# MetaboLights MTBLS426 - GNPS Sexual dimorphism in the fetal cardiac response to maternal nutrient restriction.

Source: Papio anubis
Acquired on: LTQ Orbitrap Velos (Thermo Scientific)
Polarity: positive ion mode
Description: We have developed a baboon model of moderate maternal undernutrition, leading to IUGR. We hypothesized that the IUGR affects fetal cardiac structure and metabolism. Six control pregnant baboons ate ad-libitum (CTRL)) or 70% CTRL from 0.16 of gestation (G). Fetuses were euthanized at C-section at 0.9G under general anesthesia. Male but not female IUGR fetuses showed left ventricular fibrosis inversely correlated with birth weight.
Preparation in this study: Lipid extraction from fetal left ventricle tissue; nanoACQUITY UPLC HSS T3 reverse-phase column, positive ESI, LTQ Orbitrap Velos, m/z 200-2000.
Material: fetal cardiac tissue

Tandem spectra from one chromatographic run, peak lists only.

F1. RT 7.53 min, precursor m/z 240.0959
| m/z | rel. int. |
|---|---|
| 222.1903 | 100 |
| 209.0625 | 30 |
| 223.2055 | 28 |
| 195.2209 | 9 |
| 153.0410 | 8 |
| 187.1831 | 7 |
| 110.1072 | 7 |
| 182.0397 | 6 |
| 208.2074 | 6 |
| 138.1059 | 5 |
| 128.0632 | 5 |
| 111.0495 | 5 |
| 100.1245 | 5 |
| 184.1544 | 5 |
| 134.0660 | 4 |
| 204.1671 | 4 |

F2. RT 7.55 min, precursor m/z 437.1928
| m/z | rel. int. |
|---|---|
| 419.2979 | 100 |
| 428.7182 | 58 |
| 398.3266 | 33 |
| 316.1835 | 28 |
| 359.2730 | 23 |
| 351.2603 | 22 |
| 377.2099 | 20 |
| 420.2834 | 20 |
| 330.2427 | 19 |
| 376.4437 | 19 |
| 333.3064 | 18 |
| 379.3012 | 17 |
| 355.3402 | 17 |
| 265.7253 | 16 |
| 243.7658 | 16 |
| 393.3639 | 16 |
| 203.1233 | 15 |
| 325.0145 | 13 |
| 299.9807 | 13 |
| 229.2034 | 12 |
| 377.8944 | 11 |
| 417.1381 | 11 |
| 213.0826 | 11 |
| 405.2628 | 10 |
| 375.2477 | 8 |
| 328.2155 | 8 |
| 210.1409 | 8 |
| 273.7175 | 8 |
| 277.2696 | 7 |
| 412.2687 | 6 |
| 288.0276 | 6 |
| 261.2559 | 6 |
| 314.8344 | 6 |
| 304.0579 | 6 |
| 391.3572 | 6 |
| 204.2025 | 6 |

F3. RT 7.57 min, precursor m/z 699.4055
| m/z | rel. int. |
|---|---|
| 699.4053 | 100 |
| 202.1073 | 95 |
| 216.1228 | 95 |
| 485.2860 | 20 |
| 284.1852 | 16 |
| 123.1167 | 14 |
| 298.2011 | 13 |
| 416.2269 | 10 |
| 499.3001 | 8 |
| 402.2111 | 7 |

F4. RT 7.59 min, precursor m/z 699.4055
| m/z | rel. int. |
|---|---|
| 599.4916 | 100 |
| 581.5465 | 36 |
| 202.0318 | 33 |
| 216.0673 | 33 |
| 485.3300 | 28 |
| 567.3939 | 20 |
| 298.1684 | 18 |
| 402.2786 | 17 |
| 416.2698 | 16 |
| 499.2395 | 15 |
| 284.1640 | 14 |
| 600.4275 | 8 |
| 635.2263 | 5 |
| 582.4577 | 4 |

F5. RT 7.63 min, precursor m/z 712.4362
| m/z | rel. int. |
|---|---|
| 423.3889 | 100 |
| 665.6059 | 57 |
| 455.3325 | 55 |
| 373.3068 | 35 |
| 541.4320 | 31 |
| 456.4010 | 11 |
| 341.3911 | 10 |
| 166.1953 | 8 |
| 613.2977 | 8 |
| 694.5128 | 8 |
| 424.4720 | 7 |
| 573.4671 | 7 |
| 542.4767 | 7 |
| 184.2108 | 6 |
| 649.4528 | 6 |
| 399.2963 | 5 |
| 659.3766 | 4 |
| 666.6082 | 4 |

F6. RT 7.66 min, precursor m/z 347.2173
| m/z | rel. int. |
|---|---|
| 271.2444 | 100 |
| 287.1007 | 84 |
| 301.2187 | 78 |
| 305.2544 | 67 |
| 177.0876 | 63 |
| 311.2786 | 57 |
| 151.0253 | 55 |
| 209.0259 | 54 |
| 333.2351 | 42 |
| 259.2698 | 38 |
| 125.0882 | 36 |
| 338.7776 | 35 |
| 302.3148 | 32 |
| 171.1731 | 32 |
| 249.2151 | 30 |
| 237.2311 | 30 |
| 149.0856 | 27 |
| 170.1351 | 26 |
| 173.0317 | 23 |
| 118.0333 | 18 |
| 251.1952 | 17 |
| 285.3552 | 16 |
| 330.8536 | 13 |
| 265.2732 | 12 |
| 255.1790 | 11 |
| 185.8139 | 7 |
| 124.1217 | 7 |
| 166.0511 | 7 |
| 150.1185 | 7 |
| 291.1429 | 7 |

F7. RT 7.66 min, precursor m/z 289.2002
| m/z | rel. int. |
|---|---|
| 139.1117 | 100 |
| 289.1988 | 80 |
| 157.1222 | 56 |
| 121.1012 | 23 |
| 103.0752 | 23 |
| 169.1227 | 21 |
| 109.1008 | 18 |
| 106.0857 | 18 |
| 127.1117 | 12 |
| 133.0854 | 11 |
| 271.1868 | 10 |
| 125.0958 | 9 |
| 97.0647 | 7 |
| 151.1116 | 6 |
| 155.1081 | 6 |
| 95.0854 | 6 |
| 135.1184 | 4 |
| 167.9946 | 4 |

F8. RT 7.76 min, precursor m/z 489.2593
| m/z | rel. int. |
|---|---|
| 480.9583 | 100 |
| 275.2294 | 91 |
| 471.0657 | 63 |
| 217.1169 | 46 |
| 472.1447 | 41 |
| 454.3805 | 38 |
| 273.9963 | 32 |
| 355.1541 | 28 |
| 429.3064 | 23 |
| 299.3479 | 22 |
| 368.4297 | 17 |
| 216.1775 | 17 |
| 457.3407 | 13 |
| 465.4331 | 12 |
| 360.8969 | 12 |
| 225.0684 | 11 |
| 402.2479 | 11 |
| 459.4055 | 11 |
| 430.2813 | 11 |
| 221.1656 | 10 |
| 415.3453 | 10 |
| 445.1790 | 10 |
| 433.5184 | 10 |
| 447.2688 | 9 |
| 391.2941 | 9 |
| 416.2466 | 9 |
| 255.1528 | 9 |
| 401.0137 | 8 |
| 461.4367 | 8 |
| 289.2230 | 7 |
| 388.1911 | 7 |
| 427.4360 | 7 |
| 373.3417 | 6 |
| 333.3914 | 6 |
| 252.1814 | 6 |
| 276.1036 | 6 |

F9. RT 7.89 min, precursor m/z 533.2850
| m/z | rel. int. |
|---|---|
| 469.2639 | 100 |
| 501.2685 | 100 |
| 443.3136 | 14 |
| 524.9728 | 10 |
| 515.4742 | 5 |

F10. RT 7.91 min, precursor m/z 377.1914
| m/z | rel. int. |
|---|---|
| 170.1122 | 100 |
| 360.1949 | 73 |
| 125.0510 | 35 |
| 359.4130 | 32 |
| 191.0009 | 23 |
| 122.9964 | 14 |
| 197.0429 | 11 |
| 122.0180 | 10 |
| 140.0863 | 10 |
| 304.1879 | 7 |
| 139.1524 | 6 |
| 275.1635 | 6 |
| 86.0163 | 6 |
| 107.0662 | 5 |
| 234.2098 | 5 |
| 320.0183 | 5 |
| 83.9989 | 4 |

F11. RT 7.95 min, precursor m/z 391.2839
| m/z | rel. int. |
|---|---|
| 279.1667 | 100 |
| 148.9201 | 89 |
| 166.9210 | 27 |
| 373.3116 | 27 |
| 113.0832 | 16 |
| 271.2428 | 12 |
| 241.1273 | 9 |
| 359.2614 | 8 |
| 261.1657 | 8 |
| 374.3038 | 8 |
| 382.8414 | 7 |
| 333.2247 | 6 |

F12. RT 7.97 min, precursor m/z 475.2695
| m/z | rel. int. |
|---|---|
| 419.3134 | 100 |
| 303.1862 | 59 |
| 457.3755 | 25 |
| 195.0448 | 20 |
| 416.2769 | 19 |
| 363.2294 | 13 |
| 325.1563 | 9 |
| 443.2760 | 7 |
| 304.2017 | 7 |
| 405.7896 | 6 |
| 415.2383 | 6 |
| 429.2619 | 6 |
| 466.3452 | 5 |
| 417.2566 | 5 |
| 422.7441 | 5 |
| 149.0312 | 5 |
| 440.2417 | 4 |

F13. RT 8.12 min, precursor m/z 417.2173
| m/z | rel. int. |
|---|---|
| 119.0107 | 100 |
| 119.9952 | 79 |
| 120.9757 | 25 |
| 297.2066 | 24 |
| 296.1379 | 18 |
| 399.3029 | 9 |
| 279.0751 | 8 |
| 132.9969 | 6 |
| 126.9839 | 5 |
| 127.9554 | 5 |
| 134.0007 | 5 |
| 295.1478 | 4 |
| 278.2047 | 4 |

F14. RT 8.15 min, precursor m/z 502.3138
| m/z | rel. int. |
|---|---|
| 439.3913 | 100 |
| 415.2989 | 95 |
| 496.2771 | 31 |
| 413.4684 | 21 |
| 437.3206 | 14 |
| 124.0683 | 14 |
| 381.3106 | 8 |
| 396.3893 | 8 |
| 412.4831 | 7 |
| 485.2827 | 7 |
| 455.4741 | 7 |
| 442.2800 | 6 |
| 484.2343 | 6 |
| 361.4394 | 6 |
| 119.1290 | 5 |
| 493.9577 | 5 |
| 459.2126 | 5 |
| 441.4213 | 5 |

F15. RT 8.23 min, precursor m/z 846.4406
| m/z | rel. int. |
|---|---|
| 661.8156 | 100 |
| 828.6328 | 53 |
| 745.6252 | 24 |
| 723.1005 | 21 |
| 564.3628 | 21 |
| 761.3383 | 19 |
| 746.3325 | 16 |
| 416.2175 | 16 |
| 829.4728 | 15 |
| 743.3873 | 15 |
| 811.9327 | 14 |
| 326.1512 | 14 |
| 725.4116 | 12 |
| 688.7974 | 12 |
| 550.5101 | 12 |
| 684.4824 | 12 |
| 759.5650 | 11 |
| 810.4738 | 10 |
| 814.4694 | 10 |
| 591.5510 | 10 |
| 788.8074 | 9 |
| 506.6080 | 9 |
| 372.2110 | 9 |
| 707.5831 | 9 |
| 613.4539 | 8 |
| 787.1404 | 8 |
| 664.8698 | 7 |
| 596.4683 | 7 |
| 750.4905 | 6 |
| 309.1144 | 6 |
| 523.6284 | 6 |
| 837.6013 | 6 |
| 657.9835 | 6 |
| 562.5377 | 5 |
| 696.8862 | 5 |
| 756.4594 | 4 |

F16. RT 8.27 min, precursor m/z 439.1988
| m/z | rel. int. |
|---|---|
| 422.4023 | 100 |
| 398.1739 | 83 |
| 421.2697 | 72 |
| 430.9829 | 57 |
| 152.1015 | 34 |
| 381.3535 | 30 |
| 416.0954 | 22 |
| 407.4098 | 20 |
| 193.0629 | 19 |
| 404.3549 | 16 |
| 403.2961 | 15 |
| 397.2051 | 15 |
| 239.1869 | 14 |
| 348.2886 | 14 |
| 409.3734 | 14 |
| 297.3206 | 14 |
| 217.1679 | 13 |
| 349.2472 | 13 |
| 132.9690 | 12 |
| 171.0786 | 12 |
| 339.1957 | 10 |
| 295.2886 | 10 |
| 227.2416 | 10 |
| 310.3540 | 10 |
| 177.0407 | 9 |
| 123.1406 | 9 |
| 399.2152 | 9 |
| 393.4424 | 8 |
| 316.2576 | 8 |
| 238.2633 | 7 |
| 385.1224 | 7 |
| 341.0578 | 7 |
| 288.1299 | 7 |
| 181.0259 | 7 |
| 183.1780 | 7 |
| 302.7248 | 7 |

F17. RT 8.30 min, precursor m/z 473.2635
| m/z | rel. int. |
|---|---|
| 467.2112 | 100 |
| 415.3692 | 36 |
| 425.3941 | 21 |
| 429.8016 | 21 |
| 175.1205 | 21 |
| 309.1566 | 17 |
| 463.9420 | 16 |
| 411.1645 | 9 |
| 184.1863 | 9 |
| 456.3018 | 8 |
| 367.1827 | 7 |
| 373.4353 | 7 |
| 165.0676 | 7 |
| 248.1266 | 6 |
| 439.2454 | 6 |
| 443.7122 | 5 |
| 426.3067 | 4 |
| 314.1524 | 4 |
| 302.2166 | 4 |

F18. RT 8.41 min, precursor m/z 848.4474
| m/z | rel. int. |
|---|---|
| 635.5657 | 100 |
| 575.6846 | 47 |
| 831.3369 | 40 |
| 813.6522 | 37 |
| 789.2720 | 31 |
| 830.4427 | 30 |
| 549.4645 | 28 |
| 634.7502 | 26 |
| 221.0212 | 24 |
| 747.9777 | 24 |
| 764.1120 | 24 |
| 463.2527 | 22 |
| 605.4869 | 20 |
| 547.4609 | 19 |
| 683.2633 | 19 |
| 265.2013 | 17 |
| 629.5598 | 16 |
| 309.2603 | 16 |
| 819.2491 | 16 |
| 533.9424 | 16 |
| 663.6759 | 14 |
| 715.3918 | 14 |
| 551.6080 | 13 |
| 591.5516 | 13 |
| 761.7375 | 13 |
| 816.6326 | 12 |
| 529.4418 | 12 |
| 397.3539 | 11 |
| 763.0380 | 11 |
| 386.0646 | 11 |
| 441.5310 | 11 |
| 528.3811 | 10 |
| 176.9937 | 9 |
| 503.4312 | 9 |
| 804.5370 | 9 |
| 734.3059 | 9 |

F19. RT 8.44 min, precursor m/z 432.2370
| m/z | rel. int. |
|---|---|
| 415.2123 | 100 |
| 217.1053 | 18 |
| 216.0276 | 10 |
| 218.1402 | 9 |
| 414.1977 | 6 |

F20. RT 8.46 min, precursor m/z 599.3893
| m/z | rel. int. |
|---|---|
| 467.4178 | 100 |
| 216.0571 | 94 |
| 302.1953 | 41 |
| 416.2757 | 34 |
| 298.1971 | 28 |
| 385.3305 | 17 |
| 158.9918 | 10 |
| 424.3547 | 9 |
| 538.2214 | 6 |
| 184.0707 | 5 |
| 591.1412 | 5 |

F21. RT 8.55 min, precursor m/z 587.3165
| m/z | rel. int. |
|---|---|
| 373.2798 | 100 |
| 216.0952 | 66 |
| 540.4472 | 11 |
| 298.2203 | 8 |
| 416.2956 | 5 |

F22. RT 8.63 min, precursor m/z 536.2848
| m/z | rel. int. |
|---|---|
| 519.2688 | 100 |
| 488.2690 | 88 |
| 518.4367 | 59 |
| 122.0224 | 53 |
| 503.3419 | 19 |
| 443.9231 | 16 |
| 281.0676 | 13 |
| 476.2397 | 13 |
| 415.3742 | 12 |
| 489.1020 | 11 |
| 528.2388 | 9 |
| 482.3764 | 7 |
| 299.0636 | 6 |
| 477.2487 | 6 |
| 133.0091 | 6 |
| 459.6807 | 5 |
| 511.9490 | 5 |
| 478.8354 | 5 |
| 504.3879 | 5 |
| 501.4189 | 5 |
| 481.3857 | 5 |
| 514.3258 | 5 |
| 491.3606 | 5 |
| 494.2215 | 5 |
| 413.2561 | 4 |
| 186.0036 | 4 |

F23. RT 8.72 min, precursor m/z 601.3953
| m/z | rel. int. |
|---|---|
| 387.3115 | 100 |
| 469.4650 | 84 |
| 300.3020 | 71 |
| 299.3294 | 63 |
| 298.2690 | 62 |
| 386.4453 | 62 |
| 216.1493 | 52 |
| 418.4418 | 39 |
| 468.4634 | 36 |
| 417.2846 | 34 |
| 583.4861 | 33 |
| 385.3814 | 28 |
| 524.7158 | 27 |
| 467.4555 | 26 |
| 540.9435 | 24 |
| 584.5819 | 22 |
| 218.1289 | 19 |
| 303.3706 | 18 |
| 217.1174 | 16 |
| 159.0316 | 15 |
| 526.8386 | 14 |
| 184.2181 | 12 |
| 425.2491 | 12 |
| 304.3008 | 12 |
| 346.3567 | 11 |
| 517.3599 | 10 |
| 581.5782 | 10 |
| 430.2610 | 9 |
| 508.4904 | 8 |
| 503.1272 | 8 |
| 470.5309 | 8 |
| 172.0883 | 8 |
| 499.5493 | 8 |
| 523.2388 | 8 |
| 326.3997 | 7 |
| 444.2834 | 7 |

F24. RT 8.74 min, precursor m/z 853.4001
| m/z | rel. int. |
|---|---|
| 836.7279 | 100 |
| 438.3304 | 27 |
| 437.3689 | 23 |
| 724.6102 | 23 |
| 746.2190 | 21 |
| 723.6236 | 12 |
| 835.6237 | 11 |
| 439.3546 | 11 |
| 768.2070 | 7 |
| 766.5585 | 6 |
| 498.2883 | 6 |
| 679.8618 | 6 |
| 426.6922 | 6 |
| 571.3859 | 6 |
| 638.6157 | 5 |
| 735.0627 | 5 |
| 639.6014 | 5 |
| 245.2726 | 5 |
| 525.2799 | 5 |
| 811.9713 | 5 |
| 201.1649 | 5 |
| 831.1522 | 4 |
| 701.5662 | 4 |

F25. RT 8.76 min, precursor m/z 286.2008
| m/z | rel. int. |
|---|---|
| 269.2445 | 100 |
| 268.1388 | 17 |
| 146.1691 | 10 |
| 210.1681 | 7 |
| 270.2260 | 7 |
| 182.0011 | 7 |
| 186.1942 | 5 |
| 254.2376 | 5 |
| 255.2954 | 5 |

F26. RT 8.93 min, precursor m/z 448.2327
| m/z | rel. int. |
|---|---|
| 392.1872 | 100 |
| 431.3710 | 39 |
| 417.4653 | 27 |
| 416.6953 | 19 |
| 439.9841 | 19 |
| 430.4049 | 17 |
| 393.0400 | 17 |
| 432.2744 | 11 |
| 142.1435 | 9 |
| 391.3181 | 9 |
| 413.3813 | 6 |
| 390.3279 | 5 |
| 317.9494 | 5 |
| 389.6837 | 5 |
| 348.8626 | 5 |
| 289.3507 | 5 |
| 290.3004 | 5 |
| 400.4218 | 4 |
| 406.0576 | 4 |

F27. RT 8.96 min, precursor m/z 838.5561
| m/z | rel. int. |
|---|---|
| 653.6994 | 100 |
| 767.0391 | 31 |
| 723.6666 | 24 |
| 830.4638 | 23 |
| 767.6767 | 23 |
| 292.7458 | 22 |
| 221.0850 | 18 |
| 651.7326 | 12 |
| 215.1765 | 10 |
| 724.9081 | 10 |
| 358.7918 | 9 |
| 820.4393 | 9 |
| 762.1993 | 7 |
| 397.3313 | 7 |
| 722.3011 | 6 |
| 714.3234 | 6 |
| 270.8081 | 6 |
| 216.1040 | 6 |
| 581.5030 | 6 |
| 309.2087 | 6 |
| 626.0458 | 5 |
| 353.2999 | 5 |
| 808.6302 | 5 |
| 259.2451 | 5 |
| 314.7711 | 5 |
| 409.0087 | 4 |
| 764.1768 | 4 |
| 428.1302 | 4 |
| 807.5464 | 4 |
| 484.4672 | 4 |
| 635.5275 | 4 |
| 503.4451 | 4 |
| 784.6531 | 4 |
| 438.3336 | 4 |
| 602.6371 | 4 |

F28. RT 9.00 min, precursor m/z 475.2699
| m/z | rel. int. |
|---|---|
| 419.3470 | 100 |
| 416.2711 | 71 |
| 415.2452 | 37 |
| 303.1877 | 20 |
| 363.2791 | 16 |
| 457.4367 | 13 |
| 418.3068 | 10 |
| 195.0062 | 6 |
| 417.3520 | 6 |
| 196.0741 | 5 |
| 341.1055 | 5 |
| 119.0315 | 5 |
| 465.5515 | 4 |
| 458.3005 | 4 |
| 325.1851 | 4 |
| 398.1874 | 4 |

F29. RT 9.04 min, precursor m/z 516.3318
| m/z | rel. int. |
|---|---|
| 417.2819 | 100 |
| 499.4174 | 95 |
| 415.2374 | 94 |
| 498.4689 | 92 |
| 375.2400 | 68 |
| 465.3060 | 62 |
| 416.3441 | 48 |
| 507.8243 | 42 |
| 481.4022 | 39 |
| 457.2512 | 24 |
| 119.1188 | 24 |
| 335.8772 | 19 |
| 483.5087 | 18 |
| 474.8998 | 17 |
| 184.1218 | 15 |
| 455.3342 | 14 |
| 390.8842 | 14 |
| 446.0139 | 14 |
| 293.3571 | 13 |
| 382.1261 | 13 |
| 236.8154 | 12 |
| 484.3712 | 11 |
| 480.0461 | 11 |
| 472.5766 | 10 |
| 295.1731 | 10 |
| 241.0013 | 9 |
| 387.2100 | 9 |
| 395.2361 | 9 |
| 274.3444 | 9 |
| 255.0963 | 9 |
| 471.2762 | 8 |
| 473.3567 | 8 |
| 383.0810 | 8 |
| 324.3153 | 8 |
| 363.0584 | 8 |
| 422.2173 | 8 |

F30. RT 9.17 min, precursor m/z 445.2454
| m/z | rel. int. |
|---|---|
| 429.2484 | 100 |
| 436.7115 | 62 |
| 427.3137 | 25 |
| 437.4718 | 17 |
| 428.3792 | 17 |
| 120.0507 | 12 |
| 271.2490 | 10 |
| 119.0866 | 8 |
| 413.3072 | 7 |
| 341.0778 | 6 |
| 385.1599 | 6 |
| 340.3474 | 6 |
| 294.3472 | 5 |
| 399.3579 | 4 |
| 358.3708 | 4 |
| 389.2455 | 4 |
| 323.0139 | 4 |

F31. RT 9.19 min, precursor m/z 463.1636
| m/z | rel. int. |
|---|---|
| 407.1018 | 100 |
| 351.0389 | 33 |
| 275.0078 | 30 |
| 463.1641 | 28 |

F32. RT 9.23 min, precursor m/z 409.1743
| m/z | rel. int. |
|---|---|
| 391.2945 | 100 |
| 377.1774 | 61 |
| 349.3336 | 28 |
| 331.1705 | 18 |
| 351.2188 | 18 |
| 367.0246 | 17 |
| 384.0237 | 17 |
| 373.3820 | 16 |
| 265.1991 | 16 |
| 327.1058 | 16 |
| 235.1951 | 14 |
| 195.1302 | 13 |
| 291.2919 | 12 |
| 363.3490 | 12 |
| 325.3440 | 10 |
| 276.0702 | 10 |
| 259.0009 | 10 |
| 350.2594 | 9 |
| 358.1619 | 8 |
| 210.2377 | 8 |
| 179.1908 | 8 |
| 364.2315 | 8 |
| 353.1413 | 7 |
| 271.2985 | 7 |
| 96.0403 | 7 |
| 202.8732 | 7 |
| 277.1583 | 7 |
| 255.1019 | 7 |
| 342.3930 | 7 |
| 207.1166 | 7 |
| 272.1643 | 7 |
| 247.3002 | 6 |
| 239.1878 | 6 |
| 232.1411 | 6 |
| 237.2773 | 6 |
| 295.3534 | 6 |

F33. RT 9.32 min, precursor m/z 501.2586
| m/z | rel. int. |
|---|---|
| 484.3992 | 100 |
| 372.3182 | 38 |
| 459.3943 | 23 |
| 453.3029 | 22 |
| 492.6774 | 20 |
| 439.0513 | 20 |
| 483.3709 | 15 |
| 291.1852 | 11 |
| 360.3814 | 11 |
| 116.0515 | 10 |
| 409.4588 | 10 |
| 444.1291 | 10 |
| 169.0348 | 9 |
| 479.2729 | 9 |
| 469.4351 | 9 |
| 371.3883 | 7 |
| 482.7253 | 6 |
| 425.2715 | 6 |
| 417.9946 | 6 |
| 281.2086 | 6 |
| 295.6848 | 5 |
| 178.0550 | 5 |
| 333.3545 | 5 |
| 321.1779 | 5 |
| 217.1586 | 5 |
| 377.3573 | 5 |
| 458.2687 | 5 |
| 303.3337 | 5 |
| 439.6799 | 5 |
| 267.1638 | 5 |
| 265.2801 | 5 |
| 413.3788 | 5 |
| 229.1808 | 5 |
| 341.2337 | 5 |
| 216.1170 | 5 |
| 198.2335 | 4 |

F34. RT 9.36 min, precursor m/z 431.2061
| m/z | rel. int. |
|---|---|
| 297.1029 | 100 |
| 320.9522 | 66 |
| 413.3629 | 51 |
| 375.3400 | 32 |
| 386.3229 | 29 |
| 414.2642 | 28 |
| 319.0722 | 23 |
| 395.3240 | 22 |
| 279.1678 | 19 |
| 371.2835 | 16 |
| 251.2756 | 14 |
| 208.8761 | 14 |
| 351.4240 | 10 |
| 385.1041 | 9 |
| 387.2459 | 8 |
| 311.3367 | 8 |
| 283.1831 | 7 |
| 280.2156 | 7 |
| 295.1823 | 7 |
| 367.6696 | 6 |
| 321.8871 | 6 |
| 357.2601 | 6 |
| 211.0173 | 5 |
| 147.0893 | 5 |
| 298.3361 | 4 |
| 299.1781 | 4 |
| 313.1038 | 4 |
| 169.0882 | 4 |

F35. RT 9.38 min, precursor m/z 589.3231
| m/z | rel. int. |
|---|---|
| 572.5645 | 100 |
| 375.3060 | 31 |
| 374.4125 | 21 |
| 216.0773 | 20 |
| 527.1151 | 18 |
| 571.5079 | 17 |
| 373.3469 | 13 |
| 488.7369 | 11 |
| 217.1250 | 10 |
| 542.6188 | 10 |
| 546.0115 | 10 |
| 549.5463 | 10 |
| 529.3198 | 9 |
| 218.2031 | 9 |
| 580.5906 | 8 |
| 555.2656 | 7 |
| 459.0385 | 7 |
| 499.4013 | 7 |
| 396.7473 | 7 |
| 513.2672 | 5 |
| 528.4701 | 5 |
| 430.1201 | 5 |
| 527.7469 | 5 |
| 512.3878 | 5 |
| 457.4258 | 5 |
| 573.2682 | 5 |
| 133.1106 | 4 |
| 327.8798 | 4 |
| 481.5504 | 4 |
| 498.3341 | 4 |

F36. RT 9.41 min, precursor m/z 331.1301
| m/z | rel. int. |
|---|---|
| 275.1247 | 100 |
| 231.1227 | 39 |
| 175.0022 | 38 |
| 313.1553 | 31 |
| 314.1767 | 25 |
| 229.0840 | 14 |
| 139.0000 | 14 |
| 227.0889 | 13 |
| 150.9171 | 10 |
| 252.9174 | 10 |
| 301.1855 | 9 |
| 203.0181 | 9 |
| 169.1325 | 8 |
| 191.0931 | 8 |
| 287.1094 | 7 |
| 254.9746 | 7 |
| 148.9991 | 6 |
| 281.2556 | 6 |
| 225.2509 | 6 |
| 303.1322 | 6 |
| 285.1652 | 5 |
| 269.0116 | 5 |
| 185.1408 | 5 |
| 241.0771 | 5 |
| 295.2026 | 5 |
| 235.2840 | 5 |
| 177.1997 | 5 |
| 289.7716 | 4 |

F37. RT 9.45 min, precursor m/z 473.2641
| m/z | rel. int. |
|---|---|
| 463.9616 | 100 |
| 456.2656 | 99 |
| 455.2318 | 94 |
| 372.4500 | 89 |
| 415.3201 | 66 |
| 291.8847 | 62 |
| 417.3922 | 47 |
| 314.2260 | 41 |
| 343.2687 | 41 |
| 437.3851 | 36 |
| 433.7308 | 36 |
| 200.1823 | 33 |
| 428.4230 | 33 |
| 413.3541 | 32 |
| 351.3271 | 32 |
| 367.1041 | 31 |
| 425.2981 | 30 |
| 456.9136 | 30 |
| 388.1372 | 30 |
| 416.4172 | 29 |
| 366.0837 | 28 |
| 330.2807 | 28 |
| 341.3758 | 27 |
| 133.0266 | 27 |
| 414.3731 | 26 |
| 450.1748 | 26 |
| 396.4825 | 25 |
| 386.3138 | 24 |
| 458.2011 | 24 |
| 446.6730 | 23 |
| 321.2663 | 22 |
| 432.2579 | 22 |
| 383.2706 | 22 |
| 463.0434 | 21 |
| 328.2903 | 19 |
| 175.1531 | 19 |

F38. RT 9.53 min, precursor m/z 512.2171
| m/z | rel. int. |
|---|---|
| 495.3856 | 100 |
| 494.5422 | 46 |
| 454.3800 | 44 |
| 504.0372 | 25 |
| 453.3164 | 25 |
| 503.3786 | 20 |
| 477.5563 | 20 |
| 452.1906 | 18 |
| 361.3245 | 15 |
| 438.9045 | 13 |
| 383.2842 | 13 |
| 184.0162 | 13 |
| 459.4013 | 11 |
| 466.5547 | 10 |
| 327.2521 | 7 |
| 341.2771 | 7 |
| 385.2865 | 7 |
| 195.2438 | 7 |
| 476.2666 | 6 |
| 227.1502 | 6 |
| 419.3549 | 6 |
| 492.9867 | 6 |
| 480.5083 | 6 |
| 358.3776 | 5 |
| 463.2753 | 5 |
| 451.2115 | 5 |
| 285.1769 | 5 |
| 460.3976 | 4 |
| 418.4160 | 4 |

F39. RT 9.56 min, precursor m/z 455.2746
| m/z | rel. int. |
|---|---|
| 168.0607 | 100 |
| 362.8901 | 41 |
| 286.1832 | 35 |
| 123.0845 | 34 |
| 413.3199 | 24 |
| 425.4349 | 22 |
| 395.2935 | 19 |
| 437.3468 | 16 |
| 438.4133 | 15 |
| 321.2686 | 9 |
| 423.2983 | 8 |
| 408.3658 | 8 |
| 166.1509 | 6 |
| 424.6504 | 5 |
| 397.3272 | 4 |
| 396.4702 | 4 |
| 341.3880 | 4 |

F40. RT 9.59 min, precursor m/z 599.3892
| m/z | rel. int. |
|---|---|
| 298.2147 | 100 |
| 499.3766 | 82 |
| 216.1018 | 66 |
| 184.1042 | 58 |
| 467.4543 | 34 |
| 302.2173 | 24 |
| 385.3017 | 23 |
| 459.3180 | 9 |
| 158.9797 | 5 |
